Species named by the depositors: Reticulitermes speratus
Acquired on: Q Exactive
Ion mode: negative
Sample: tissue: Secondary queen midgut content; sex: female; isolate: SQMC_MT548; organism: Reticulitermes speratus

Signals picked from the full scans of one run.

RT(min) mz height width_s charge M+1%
40.12 300.9018 1.3e4 43 - -
40.22 333.9388 1.3e4 65 - -
40.29 666.6039 3.2e4 9 1 53
40.32 517.8320 2.2e4 353 - -
40.32 563.1276 1.3e4 118 - -
40.35 532.7912 1.4e4 54 - -
40.38 495.8433 1.4e4 211 - -
40.41 388.8751 2.6e4 153 - -
40.41 459.8387 2.6e4 279 - -
40.41 322.8933 1.3e4 27 - -
40.44 454.8918 1.3e4 58 - -
40.47 328.9031 2.2e4 195 - -
40.51 416.8827 4.0e4 490 - -
40.69 484.7972 1.3e4 86 - -
40.72 442.8821 2.0e4 81 - -
40.72 584.8050 1.8e4 74 - -
40.72 354.8614 1.4e4 253 - -
40.79 500.8437 3.8e4 377 - -
40.81 553.7413 1.4e4 20 - -
40.81 552.8568 1.3e4 82 - -
40.81 368.8884 1.3e4 31 - -
40.81 437.8575 1.3e4 84 - -
40.84 458.8582 1.4e4 64 - -
40.90 808.6217 2.6e4 18 - -
40.93 555.7980 1.6e4 31 - -
40.93 282.9063 1.6e4 49 - -
40.93 406.8531 1.3e4 23 - -
41.03 422.8273 1.4e4 42 - -
41.03 646.7757 1.3e4 104 - -
41.12 568.8309 1.9e4 265 - -
41.12 342.9472 1.3e4 57 - -
41.15 358.8512 1.3e4 12 - -
41.20 448.8303 2.5e4 429 - -
41.20 238.9313 1.4e4 61 - -
41.23 338.8666 2.3e4 161 - -
41.26 429.2464 1.3e4 21 - -
41.29 416.8457 3.4e4 7 - -
41.29 451.8674 3.1e4 7 - -
41.29 232.9307 3.0e4 7 - -
41.29 553.7411 2.6e4 9 - -
